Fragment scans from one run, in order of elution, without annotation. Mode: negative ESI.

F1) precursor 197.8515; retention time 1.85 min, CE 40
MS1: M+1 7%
strong (>30%): 61.987
weak (<5%): 99.924 97.930 69.058

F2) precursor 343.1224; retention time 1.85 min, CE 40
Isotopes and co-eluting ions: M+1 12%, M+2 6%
strong (>30%): 115.919 343.123
medium (5-30%): 99.924 149.936
weak (<5%): 100.932 199.850 91.930 116.927 90.922 322.992 191.849 132.922 311.130

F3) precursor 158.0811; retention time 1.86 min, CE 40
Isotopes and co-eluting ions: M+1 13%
strong (>30%): 115.919
medium (5-30%): 116.070 58.028 158.081
weak (<5%): 116.927 100.932 140.070 141.889 114.091 99.924 98.060 142.890 132.922 113.925

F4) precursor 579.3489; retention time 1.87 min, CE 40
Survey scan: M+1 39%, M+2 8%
strong (>30%): 255.139 149.096 93.033 579.347
weak (<5%): 551.230 237.299 119.930

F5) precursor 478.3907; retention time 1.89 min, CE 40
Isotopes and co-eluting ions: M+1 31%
strong (>30%): 70.564 50.103 85.930 147.623 77.217 157.251 89.108 52.853 83.177

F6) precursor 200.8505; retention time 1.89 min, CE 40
strong (>30%): 99.924
medium (5-30%): 158.892
weak (<5%): 61.987 100.925 131.915

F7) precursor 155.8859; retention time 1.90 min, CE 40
strong (>30%): 155.886
medium (5-30%): 139.891
weak (<5%): 84.044 58.028 113.925 56.985 141.910 120.009 96.959 85.028

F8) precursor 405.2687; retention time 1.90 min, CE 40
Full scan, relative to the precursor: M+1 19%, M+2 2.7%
strong (>30%): 80.964
medium (5-30%): 405.268
weak (<5%): 71.012 134.974 162.892 280.998 240.989

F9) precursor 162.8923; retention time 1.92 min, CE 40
strong (>30%): 162.893
medium (5-30%): 92.994 145.889
weak (<5%): 142.992 118.991 116.920 68.994 61.987 119.049

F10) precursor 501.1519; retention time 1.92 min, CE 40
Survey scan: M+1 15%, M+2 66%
strong (>30%): 212.921 230.932 156.894 469.163 140.898 154.915
medium (5-30%): 182.910 255.234 155.886 170.910 296.995 172.888 139.891 171.881

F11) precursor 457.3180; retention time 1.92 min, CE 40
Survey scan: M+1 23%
strong (>30%): 83.049
medium (5-30%): 255.233 81.033 145.050 201.077 127.039 219.088 101.059 439.217
weak (<5%): 457.321 99.924 257.104 417.164 56.905

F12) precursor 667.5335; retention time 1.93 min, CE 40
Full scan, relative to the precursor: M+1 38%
strong (>30%): 255.233
medium (5-30%): 667.536
weak (<5%): 256.238 387.916 452.373 160.813 55.031 210.042 54.932

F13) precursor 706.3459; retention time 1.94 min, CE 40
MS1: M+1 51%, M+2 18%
strong (>30%): 115.919
medium (5-30%): 158.975
weak (<5%): 116.928 99.925 419.199 97.990 55.958 56.040

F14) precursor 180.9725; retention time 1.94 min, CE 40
strong (>30%): 136.983 92.992 136.871
medium (5-30%): 163.887 180.973 164.894 79.956 68.994 140.995 132.990 161.001
weak (<5%): 160.985 94.993 58.970

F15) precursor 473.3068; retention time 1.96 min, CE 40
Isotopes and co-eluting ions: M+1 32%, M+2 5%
strong (>30%): 473.306 149.096 311.202
medium (5-30%): 323.202
weak (<5%): 133.065 323.163 205.161

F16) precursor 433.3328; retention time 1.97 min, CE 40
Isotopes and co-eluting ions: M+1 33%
strong (>30%): 433.333 415.324
medium (5-30%): 317.285 315.270 371.334 397.315 240.990 60.991

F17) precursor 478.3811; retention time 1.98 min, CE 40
strong (>30%): 159.893 96.850 51.577 181.027 180.714

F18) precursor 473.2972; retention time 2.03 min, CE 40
strong (>30%): 149.096 311.202
medium (5-30%): 323.202
weak (<5%): 133.065

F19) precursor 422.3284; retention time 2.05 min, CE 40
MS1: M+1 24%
strong (>30%): 96.941 68.880 68.884 160.842 223.148
medium (5-30%): 295.899 65.958

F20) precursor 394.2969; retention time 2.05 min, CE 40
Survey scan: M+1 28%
strong (>30%): 70.186 50.166 60.719 60.035 50.398 60.729 70.869 52.312

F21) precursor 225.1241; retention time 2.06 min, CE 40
strong (>30%): 61.987 164.895
medium (5-30%): 148.900 225.125 163.887 204.990 192.890 182.118 92.994
weak (<5%): 176.997 130.992 156.990 128.995 68.994

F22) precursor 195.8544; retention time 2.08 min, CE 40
strong (>30%): 61.987
weak (<5%): 195.855 163.889

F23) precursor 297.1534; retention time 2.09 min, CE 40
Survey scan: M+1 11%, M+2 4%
strong (>30%): 297.153 183.011
weak (<5%): 197.027 256.984 184.019 228.990 140.995 216.009 79.956 62.963 68.994 188.996

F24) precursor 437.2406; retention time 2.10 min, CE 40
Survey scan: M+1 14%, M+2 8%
strong (>30%): 112.936 437.241
medium (5-30%): 79.956
weak (<5%): 80.964 69.950 118.923 313.829 62.890

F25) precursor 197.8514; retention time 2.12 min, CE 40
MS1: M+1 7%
strong (>30%): 61.987
weak (<5%): 99.924 97.930

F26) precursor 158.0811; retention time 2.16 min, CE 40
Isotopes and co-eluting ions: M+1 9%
strong (>30%): 115.919
medium (5-30%): 116.070 58.028 158.082 140.071 141.889
weak (<5%): 114.091 116.927 98.060 99.924 142.890 100.932 132.922 70.014

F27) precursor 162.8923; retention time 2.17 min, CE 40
strong (>30%): 162.893
medium (5-30%): 145.890 92.994
weak (<5%): 116.919 142.992 118.991 118.923 142.924 91.017 116.927 119.049 120.129 79.027

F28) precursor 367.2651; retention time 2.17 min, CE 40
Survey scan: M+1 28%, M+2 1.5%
strong (>30%): 177.128 367.265

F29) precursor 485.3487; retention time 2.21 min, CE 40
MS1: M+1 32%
strong (>30%): 111.080 255.233 173.081
medium (5-30%): 229.108 247.119 83.049 485.350 57.033
weak (<5%): 109.065 398.181 444.275 201.109 73.991 80.085

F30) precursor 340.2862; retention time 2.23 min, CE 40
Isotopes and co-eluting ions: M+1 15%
strong (>30%): 74.023 340.287
medium (5-30%): 183.011 184.015 164.895 296.296
weak (<5%): 249.826 190.858 264.191 113.917 87.079

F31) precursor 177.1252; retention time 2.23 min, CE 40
strong (>30%): 177.128
medium (5-30%): 159.884 115.919 92.994 160.893
weak (<5%): 99.925 113.001 128.995 162.104 161.894 145.918 86.865

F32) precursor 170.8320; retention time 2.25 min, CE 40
strong (>30%): 170.832 104.995 92.994
medium (5-30%): 142.992 127.075 151.000 102.998 120.989 114.020

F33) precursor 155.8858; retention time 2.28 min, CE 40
strong (>30%): 155.886
medium (5-30%): 139.891
weak (<5%): 58.028 84.044 64.955

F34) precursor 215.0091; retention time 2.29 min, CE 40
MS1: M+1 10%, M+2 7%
strong (>30%): 215.010
medium (5-30%): 182.859 144.008 197.856
weak (<5%): 166.992 194.987 116.927 171.019 116.994 114.933 128.995 172.003 195.006 177.879

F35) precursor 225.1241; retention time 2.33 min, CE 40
strong (>30%): 61.987
medium (5-30%): 164.895 148.900 225.125 163.887 204.990 192.890
weak (<5%): 182.118 92.994 176.995 128.995 156.990 185.001 61.050

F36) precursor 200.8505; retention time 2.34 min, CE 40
strong (>30%): 99.924
medium (5-30%): 158.892
weak (<5%): 100.924 61.987

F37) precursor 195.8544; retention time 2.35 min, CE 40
strong (>30%): 61.987
weak (<5%): 163.888 195.855

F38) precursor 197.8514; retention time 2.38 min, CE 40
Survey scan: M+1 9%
strong (>30%): 61.987
medium (5-30%): 197.855
weak (<5%): 97.930 99.925

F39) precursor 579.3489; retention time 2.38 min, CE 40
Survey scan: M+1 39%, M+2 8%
strong (>30%): 149.096 579.349 255.139 311.201 93.033
medium (5-30%): 323.204 99.077
weak (<5%): 228.163 105.986

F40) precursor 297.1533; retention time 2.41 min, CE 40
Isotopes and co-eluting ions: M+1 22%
strong (>30%): 297.153 183.011
weak (<5%): 197.027 184.019 228.991 256.984 276.989 216.010 239.076 119.049 99.925 203.048 275.109 257.297

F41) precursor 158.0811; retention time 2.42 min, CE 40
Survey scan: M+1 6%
strong (>30%): 115.919
medium (5-30%): 116.070 58.028 158.081 114.091 140.070
weak (<5%): 99.924 116.927 141.889 98.060 100.932 142.890 132.922 70.083

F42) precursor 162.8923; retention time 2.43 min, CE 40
strong (>30%): 162.893
medium (5-30%): 145.890 92.994
weak (<5%): 116.919 142.991 118.923 118.992 119.049 91.018 142.924 70.014 116.927 94.993 119.012

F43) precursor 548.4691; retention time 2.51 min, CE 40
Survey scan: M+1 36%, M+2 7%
strong (>30%): 360.766 63.039 134.847 113.104 159.950

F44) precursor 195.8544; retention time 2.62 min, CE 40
strong (>30%): 61.987
medium (5-30%): 163.889
weak (<5%): 195.855

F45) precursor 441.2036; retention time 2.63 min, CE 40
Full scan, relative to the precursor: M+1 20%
strong (>30%): 441.203
medium (5-30%): 254.156 294.151
weak (<5%): 348.199 278.117 333.175 384.135 188.975 101.059 381.211 341.939 280.168 313.795 78.063

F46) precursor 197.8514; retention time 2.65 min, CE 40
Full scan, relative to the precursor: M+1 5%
strong (>30%): 61.987
weak (<5%): 99.924 97.930 68.915

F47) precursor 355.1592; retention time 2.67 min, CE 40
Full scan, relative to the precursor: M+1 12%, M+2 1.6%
strong (>30%): 116.927 355.159 99.924 115.919
weak (<5%): 343.160 325.148 311.168 100.932 225.222

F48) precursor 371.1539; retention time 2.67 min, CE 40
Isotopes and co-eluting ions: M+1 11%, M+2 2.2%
strong (>30%): 115.919 371.154
medium (5-30%): 99.924
weak (<5%): 100.932 116.927 339.164 253.218 132.922

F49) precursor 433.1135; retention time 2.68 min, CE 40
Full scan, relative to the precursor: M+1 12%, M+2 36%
strong (>30%): 162.892 401.124
medium (5-30%): 159.893 161.893
weak (<5%): 96.959 145.889 177.879 160.892

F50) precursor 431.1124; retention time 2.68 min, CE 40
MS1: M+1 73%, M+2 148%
strong (>30%): 160.892 399.124
medium (5-30%): 159.893
weak (<5%): 143.889 175.879 144.896 156.894 69.005 69.001 355.137 158.892

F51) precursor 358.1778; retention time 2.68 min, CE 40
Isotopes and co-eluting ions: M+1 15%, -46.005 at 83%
strong (>30%): 116.927 358.178 99.924 115.919
medium (5-30%): 61.987 118.925 89.924
weak (<5%): 101.923 100.925 346.177 228.243 100.932 119.923 163.912

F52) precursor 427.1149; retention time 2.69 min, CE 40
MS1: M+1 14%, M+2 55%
strong (>30%): 156.894 395.126
weak (<5%): 139.891 171.881

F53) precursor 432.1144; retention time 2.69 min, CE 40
strong (>30%): 161.893 400.126 160.892
medium (5-30%): 158.892
weak (<5%): 144.890 159.893 176.881 145.897 215.759 240.824 222.861 247.997 267.054 91.052

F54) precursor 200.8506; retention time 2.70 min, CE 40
strong (>30%): 99.924
weak (<5%): 158.892 100.925

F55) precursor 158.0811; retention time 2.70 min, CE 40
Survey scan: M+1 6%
strong (>30%): 115.919
medium (5-30%): 116.070 58.028
weak (<5%): 116.927 100.932 158.081 99.924 141.889 114.091 140.071 98.060 113.925 142.890 132.922

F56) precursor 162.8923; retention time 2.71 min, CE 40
strong (>30%): 162.893
medium (5-30%): 145.890
weak (<5%): 92.994 116.920 142.992 118.923 118.992 116.927 142.924 79.956

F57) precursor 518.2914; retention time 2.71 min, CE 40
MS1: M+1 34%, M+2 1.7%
strong (>30%): 518.291 194.082 149.096 311.202
medium (5-30%): 454.286 178.050
weak (<5%): 356.190 472.297 309.185 164.083 96.959 504.289 149.060 133.064

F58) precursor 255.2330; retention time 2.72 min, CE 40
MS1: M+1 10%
strong (>30%): 255.233
weak (<5%): 69.023 214.993 194.988 166.993 235.000 69.020 178.993 92.994 99.924 131.010 77.996 145.940

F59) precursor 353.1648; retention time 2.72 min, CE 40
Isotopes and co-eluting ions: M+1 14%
strong (>30%): 114.933 353.165 97.930 96.959 113.925
medium (5-30%): 99.924 79.956 197.027 183.012 248.996
weak (<5%): 191.857 341.165 155.012 209.002

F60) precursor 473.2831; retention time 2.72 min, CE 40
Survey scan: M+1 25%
strong (>30%): 473.282
medium (5-30%): 205.159 457.251 69.062
weak (<5%): 115.919 99.924 145.917 96.959 353.394 399.987 180.963 189.822 111.134 149.096

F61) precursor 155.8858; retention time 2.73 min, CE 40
strong (>30%): 155.886
medium (5-30%): 139.891
weak (<5%): 84.044 69.066 58.028 113.925 69.063 108.030 96.959 131.019 90.878 83.934

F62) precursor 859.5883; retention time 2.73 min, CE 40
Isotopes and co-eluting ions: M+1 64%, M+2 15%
strong (>30%): 115.919
medium (5-30%): 158.975
weak (<5%): 61.073 74.001 81.912 191.029 610.210

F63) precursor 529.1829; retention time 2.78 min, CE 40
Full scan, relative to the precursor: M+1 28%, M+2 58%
strong (>30%): 212.921 230.932 156.894 497.193 140.899 154.915
medium (5-30%): 182.910 155.886 172.889 283.264 170.910 139.891 171.881
weak (<5%): 327.258

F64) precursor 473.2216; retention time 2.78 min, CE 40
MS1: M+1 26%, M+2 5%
strong (>30%): 99.924 116.927
medium (5-30%): 115.919 441.232 117.935
weak (<5%): 205.159 283.264 399.187 440.225 473.220 457.255 156.959

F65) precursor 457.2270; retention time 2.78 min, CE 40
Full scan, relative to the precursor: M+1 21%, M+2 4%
strong (>30%): 115.919
medium (5-30%): 116.927 99.924 172.954
weak (<5%): 457.228 100.932 132.922 409.207

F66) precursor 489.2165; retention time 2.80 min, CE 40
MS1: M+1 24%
strong (>30%): 115.919
medium (5-30%): 99.924 116.927
weak (<5%): 142.944 100.932 73.949 87.894

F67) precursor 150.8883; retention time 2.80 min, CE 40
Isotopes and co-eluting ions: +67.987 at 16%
strong (>30%): 118.898
medium (5-30%): 150.889
weak (<5%): 115.919

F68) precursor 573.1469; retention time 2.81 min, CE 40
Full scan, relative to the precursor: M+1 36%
strong (>30%): 199.851 99.924 116.927
medium (5-30%): 541.157 467.120 115.919 256.886 200.859 433.081 243.833 88.095 216.854 428.191 479.108

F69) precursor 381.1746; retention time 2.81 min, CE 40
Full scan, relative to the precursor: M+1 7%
strong (>30%): 116.927 381.175 99.924 115.919
weak (<5%): 96.958 369.176 337.187 351.166 341.264 233.870 211.882 131.014

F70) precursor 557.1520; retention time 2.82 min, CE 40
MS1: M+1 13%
strong (>30%): 200.858 99.924
medium (5-30%): 199.851
weak (<5%): 116.927 378.217 548.928 496.293 73.979

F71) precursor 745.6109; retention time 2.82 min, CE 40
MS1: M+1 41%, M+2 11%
strong (>30%): 225.017 422.696 384.879 63.063 77.934

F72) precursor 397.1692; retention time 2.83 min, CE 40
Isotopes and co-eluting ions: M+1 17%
strong (>30%): 115.919 397.170
medium (5-30%): 99.924 116.927
weak (<5%): 100.932 96.959 279.233 365.185 209.130 170.047 106.146 56.050

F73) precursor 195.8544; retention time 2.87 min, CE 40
strong (>30%): 61.987
medium (5-30%): 163.889
weak (<5%): 195.855

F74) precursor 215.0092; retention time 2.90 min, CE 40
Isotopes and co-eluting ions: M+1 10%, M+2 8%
strong (>30%): 215.010
medium (5-30%): 182.859 144.008 194.987 197.855 166.992
weak (<5%): 69.098 128.994 116.994 116.927 171.019 114.933 92.995 133.829

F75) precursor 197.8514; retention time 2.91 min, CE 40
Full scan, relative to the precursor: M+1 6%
strong (>30%): 61.987
weak (<5%): 99.925 97.930

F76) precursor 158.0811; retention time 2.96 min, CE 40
strong (>30%): 115.919
medium (5-30%): 116.070 58.028 158.081 114.091 140.071
weak (<5%): 116.927 141.889 99.924 98.060 100.932 142.890 113.925 112.075

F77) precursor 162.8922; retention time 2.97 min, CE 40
strong (>30%): 162.893
medium (5-30%): 92.994 145.890
weak (<5%): 116.920 142.991 118.991 119.049 116.927 118.923 68.994 91.018 94.993 102.939 142.923

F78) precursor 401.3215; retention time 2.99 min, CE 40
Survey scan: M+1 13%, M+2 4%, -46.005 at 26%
strong (>30%): 355.317 68.860 68.854
medium (5-30%): 171.745 169.786 256.984 88.260 60.636 116.309 61.963 68.864 72.621

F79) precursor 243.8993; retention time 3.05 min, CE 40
strong (>30%): 61.987 159.893
medium (5-30%): 197.906 243.900 200.851 99.924
weak (<5%): 100.925 151.912 158.892 199.850 115.919 119.922

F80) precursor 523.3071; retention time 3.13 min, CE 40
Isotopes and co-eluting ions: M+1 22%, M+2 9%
strong (>30%): 80.964 144.908
medium (5-30%): 64.951 523.305 79.956
weak (<5%): 495.153 390.038 226.030 83.110 59.016

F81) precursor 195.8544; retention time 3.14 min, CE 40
strong (>30%): 61.987
weak (<5%): 195.854 163.889

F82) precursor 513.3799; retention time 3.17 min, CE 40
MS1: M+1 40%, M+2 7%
strong (>30%): 111.080 283.264 173.081
medium (5-30%): 229.108 247.120 513.382 83.049 185.786 116.131 206.070
weak (<5%): 109.064 206.051

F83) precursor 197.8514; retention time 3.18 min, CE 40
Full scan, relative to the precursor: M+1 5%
strong (>30%): 61.987
medium (5-30%): 197.855
weak (<5%): 97.930 99.924

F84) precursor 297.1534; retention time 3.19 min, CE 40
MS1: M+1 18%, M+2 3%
strong (>30%): 297.153 183.011
medium (5-30%): 197.028
weak (<5%): 216.009 184.019 228.990 256.984 276.991 115.919 68.994 118.899 237.000 79.956 140.995

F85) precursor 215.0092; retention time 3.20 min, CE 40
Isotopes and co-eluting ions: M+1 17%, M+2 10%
strong (>30%): 215.010
medium (5-30%): 182.859 144.008 194.987 166.991
weak (<5%): 197.856 128.995 116.927 171.019 116.995 195.006 154.994 153.127 111.004

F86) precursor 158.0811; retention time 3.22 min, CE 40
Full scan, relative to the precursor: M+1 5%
strong (>30%): 115.919
medium (5-30%): 116.070 58.028 158.081 140.071 114.091
weak (<5%): 141.889 116.927 100.932 98.060 99.924 142.890 69.096 112.076

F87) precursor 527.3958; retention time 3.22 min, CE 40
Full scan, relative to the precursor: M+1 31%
strong (>30%): 125.096 283.264 187.097
medium (5-30%): 261.135 243.124 527.398 97.064 123.080
weak (<5%): 57.033 104.028 300.100 219.816 123.124

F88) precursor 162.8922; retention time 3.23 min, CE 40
strong (>30%): 162.893
medium (5-30%): 145.890 92.994
weak (<5%): 142.992 116.920 118.991 119.049 91.017 79.956 135.044 94.992 118.923 142.924

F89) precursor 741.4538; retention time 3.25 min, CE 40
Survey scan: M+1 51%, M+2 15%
strong (>30%): 741.452 149.096 93.033
medium (5-30%): 255.140 417.244 311.204 323.204 599.294 97.919 314.875 217.891 146.193

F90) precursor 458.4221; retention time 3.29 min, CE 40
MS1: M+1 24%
strong (>30%): 97.272 57.302 54.238 280.808 67.715 127.070 234.391 67.640 96.091 65.580 61.520

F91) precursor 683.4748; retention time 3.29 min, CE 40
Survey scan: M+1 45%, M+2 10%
strong (>30%): 683.479 125.096 139.112 255.234 187.096
medium (5-30%): 201.113 605.463 419.769 605.364 261.136 70.895 479.670 526.458 52.990

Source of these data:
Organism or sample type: Mus musculus
Acquired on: Thermo Q Exactive Plus Orbitrap
Preparation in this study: Heart tissue two-phase lipid extraction, dried and resuspended in acetonitrile/isopropanol/water. CSH C18 UHPLC, Q Exactive Plus, positive and negative ESI, full MS plus data-dependent MS/MS.
Genotype: Fgf21 floxed control (wild type)
Time: 8 weeks post-surgery
Treatment: sham surgery (control)
Method: negative ion mode, reversed phase C18
Material: heart
Project: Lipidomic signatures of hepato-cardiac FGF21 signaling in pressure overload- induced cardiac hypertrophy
